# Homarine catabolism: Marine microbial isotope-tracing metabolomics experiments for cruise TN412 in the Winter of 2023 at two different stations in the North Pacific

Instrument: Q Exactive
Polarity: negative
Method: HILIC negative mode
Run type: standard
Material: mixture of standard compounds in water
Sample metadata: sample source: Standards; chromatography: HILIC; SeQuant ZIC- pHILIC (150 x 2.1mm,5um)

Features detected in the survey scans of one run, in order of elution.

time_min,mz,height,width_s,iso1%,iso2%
18.51,254.425,2.9e4,7,-,-
18.54,288.958,4.1e4,36,-,-
18.56,61.005,5.5e4,6,-,-
18.56,257.948,4.9e4,60,-,-
18.56,199.170,4.0e4,23,-,-
18.56,254.924,3.2e4,6,-,-
18.56,243.433,2.7e4,11,-,-
18.57,141.001,9.6e4,48,-,-
18.57,230.967,4.2e4,60,-,-
18.57,194.969,2.5e4,10,-,-
18.59,61.002,1.2e5,12,-,-
18.59,319.886,4.0e4,7,-,-
18.62,151.039,5.3e4,39,-,-
18.62,84.008,5.3e4,70,-,-
18.62,243.932,5.1e4,13,-,-
18.62,226.955,2.7e4,8,-,-
18.63,313.397,3.8e4,11,-,-
18.63,132.056,2.7e4,7,-,-
18.65,261.913,3.2e4,6,-,-
18.70,243.434,4.8e4,12,-,-
18.70,233.934,4.1e4,7,-,-
18.70,71.013,3.8e4,13,-,-
18.70,318.886,3.0e4,9,-,-
18.70,124.150,2.9e4,13,-,-
18.71,272.924,3.4e4,10,-,-
18.73,145.123,5.0e4,28,-,-
18.73,186.933,3.5e4,14,-,-
18.74,96.969,5.9e4,19,-,-
18.74,258.944,3.6e4,10,-,-
18.76,300.924,5.0e4,20,-,-
18.76,253.925,4.9e4,20,-,-
18.76,118.926,4.6e4,30,-,-
18.77,274.945,4.2e4,7,-,-
18.77,92.024,3.1e4,13,-,-
18.79,184.937,7.4e4,39,-,-
18.79,159.961,3.2e4,8,-,-
18.80,169.098,3.0e4,7,-,-
18.83,174.974,4.4e4,48,-,-
18.83,257.948,3.8e4,10,-,-
18.83,243.932,3.3e4,9,-,-
18.85,157.011,4.0e4,31,-,-
18.85,264.412,3.4e4,10,-,-
18.87,257.922,3.7e4,11,-,-
18.87,120.971,3.6e4,16,-,-
18.88,250.922,4.0e4,8,-,-
18.88,118.008,3.3e4,12,-,-
18.88,256.424,2.5e4,9,-,-
18.90,68.013,5.2e4,13,-,-
18.90,250.963,4.8e4,12,-,-
18.90,230.955,4.3e4,33,-,-
18.90,242.933,3.5e4,12,-,-
18.90,207.953,3.1e4,11,-,-
18.91,61.036,5.1e4,21,-,-
18.91,337.906,4.4e4,35,-,-
18.93,221.445,4.3e4,38,-,-
18.93,124.174,2.1e4,7,-,-
18.94,61.027,7.4e4,40,-,-
18.94,254.924,5.4e4,21,-,-
18.94,221.439,5.3e4,15,-,-
18.96,146.024,4.2e4,48,-,-
18.96,254.425,3.8e4,20,-,-
18.96,211.278,3.6e4,35,-,-
18.96,221.943,3.6e4,6,-,-
18.96,166.952,3.1e4,7,-,-
18.97,256.922,4.9e4,23,-,-
18.99,141.001,1.2e5,29,-,-
18.99,99.925,4.9e4,22,-,-
18.99,82.029,4.0e4,18,-,-
19.01,61.004,5.4e4,17,-,-
19.05,109.941,4.1e4,26,-,-
19.05,114.935,3.8e4,4,-,-
19.05,112.984,3.4e4,16,-,-
19.07,226.956,3.5e4,7,-,-
19.07,124.105,2.3e4,11,-,-
19.08,61.017,1.4e5,13,-,-
19.08,212.131,4.9e4,19,-,-
19.08,139.930,4.8e4,6,-,-
19.10,318.852,1.1e5,13,-,-
19.10,225.918,7.5e4,19,-,-
19.10,300.854,7.4e4,11,-,-
19.10,260.874,4.5e4,6,-,-
19.10,139.432,4.4e4,7,-,-
19.10,96.969,4.1e4,12,-,-
19.10,132.056,3.8e4,13,-,-
19.11,376.842,5.2e4,10,-,-
19.11,199.170,4.6e4,33,-,-
19.11,249.877,4.0e4,7,-,-
19.11,95.024,3.3e4,7,-,-
19.11,261.861,3.2e4,7,-,-
19.13,260.861,1.3e5,11,-,-
19.13,167.927,1.0e5,9,-,-
19.13,107.035,5.5e4,9,-,-
19.13,95.979,5.1e4,119,-,-
19.15,196.922,1.0e5,14,-,-
19.15,148.112,4.5e4,102,-,-
19.15,145.122,3.5e4,21,-,-
19.15,257.948,3.3e4,13,-,-
19.16,278.872,5.1e4,10,-,-
19.16,300.924,3.1e4,5,-,-
19.18,211.278,4.4e4,31,-,-
19.18,212.876,4.0e4,51,-,-
19.19,219.175,4.9e4,9,-,-
19.19,118.008,3.6e4,28,-,-
19.22,118.926,3.4e4,13,-,-
19.25,107.049,2.8e4,9,-,-
19.27,318.887,4.7e4,10,-,-
19.30,256.423,2.9e4,7,-,-
19.32,230.955,4.1e4,11,-,-
19.33,107.035,6.1e4,13,-,-
19.33,145.122,4.3e4,10,-,-
19.35,102.055,4.3e4,13,-,-
19.35,256.922,3.9e4,24,-,-
19.35,300.924,2.9e4,7,-,-
19.35,124.107,2.5e4,8,-,-
19.36,221.937,4.0e4,15,-,-
19.38,288.958,3.9e4,18,-,-
19.38,99.925,3.8e4,25,-,-
19.38,158.016,3.2e4,8,-,-
19.39,112.984,3.9e4,15,-,-
19.41,140.965,1.3e5,107,-,-
19.41,157.011,5.3e4,27,-,-
19.41,207.953,4.8e4,15,-,-
19.41,253.924,4.7e4,14,-,-
19.41,264.412,3.3e4,8,-,-
19.42,86.024,4.7e4,11,-,-
19.42,312.397,4.3e4,20,-,-
19.44,61.027,7.7e4,32,-,-
19.44,124.155,2.2e4,7,-,-
19.46,263.912,5.6e4,79,-,-
19.46,226.956,2.9e4,7,-,-
19.47,173.977,5.1e4,84,-,-
19.47,61.011,3.8e4,10,-,-
19.49,312.897,3.8e4,19,-,-
19.50,151.039,3.6e4,6,-,-
19.53,214.080,1.6e5,52,-,-
19.53,61.004,6.0e4,17,-,-
19.53,250.922,4.9e4,5,-,-
19.53,219.175,4.4e4,22,-,-
19.53,257.948,4.3e4,22,-,-
19.53,112.984,2.8e4,9,-,-
19.55,220.938,5.7e4,22,-,-
19.55,212.017,5.6e4,230,-,-
19.56,337.906,4.7e4,8,-,-
19.56,244.925,3.7e4,17,-,-
19.58,258.944,4.6e4,46,-,-
19.58,254.425,4.2e4,11,-,-
19.58,238.949,3.5e4,5,-,-
19.58,187.958,3.3e4,26,-,-
19.59,146.024,4.5e4,32,-,-
19.59,157.011,3.9e4,9,-,-
19.63,221.445,4.9e4,52,-,-
19.63,221.943,3.9e4,18,-,-
19.63,191.943,3.8e4,7,-,-
19.63,180.958,3.5e4,14,-,-
19.64,82.040,4.8e4,15,-,-
19.66,117.018,5.1e4,44,-,-
19.66,118.008,4.0e4,17,-,-
19.66,288.958,3.2e4,12,-,-
19.67,166.952,4.4e4,8,-,-
19.69,129.091,1.5e5,152,-,-
19.69,93.008,3.8e4,15,-,-
19.69,199.170,3.4e4,12,-,-
19.70,221.439,4.5e4,13,-,-
19.70,283.629,4.0e4,11,-,-
19.72,61.002,1.6e5,7,-,-
19.72,311.398,6.6e4,32,-,-
19.72,92.024,6.0e4,13,-,-
19.72,253.925,5.7e4,12,-,-
19.72,212.017,4.6e4,23,-,-
19.72,212.876,4.2e4,37,-,-
19.72,194.969,4.0e4,16,-,-
19.72,136.051,3.9e4,11,-,-
19.72,150.959,2.7e4,9,-,-
19.75,174.940,3.6e4,8,-,-
19.75,105.045,3.2e4,9,-,-
19.78,255.923,7.5e4,20,-,-
19.78,313.396,2.9e4,21,-,-
19.80,242.933,7.6e4,10,-,-
19.80,254.425,4.3e4,7,-,-
19.80,192.963,2.7e4,8,-,-
19.81,212.132,5.3e4,134,-,-
19.81,318.858,5.1e4,10,-,-
19.81,134.960,3.4e4,6,-,-
19.83,263.912,6.2e4,20,-,-
19.84,300.924,4.5e4,43,-,-
19.84,135.982,4.5e4,153,-,-
19.84,283.629,4.1e4,6,-,-
19.84,158.925,4.0e4,6,-,-
19.84,221.943,3.1e4,8,-,-
19.84,226.955,2.6e4,5,-,-
19.86,221.937,3.8e4,14,-,-
19.87,312.896,4.5e4,25,-,-
19.89,141.000,1.1e5,44,-,-
19.89,134.972,2.4e4,6,-,-
19.90,264.412,3.6e4,13,-,-
19.93,151.039,4.8e4,25,-,-
19.93,142.962,2.5e4,7,-,-
19.95,207.953,3.6e4,23,-,-
19.95,99.925,2.7e4,7,-,-
19.98,91.029,1.4e5,6,-,-
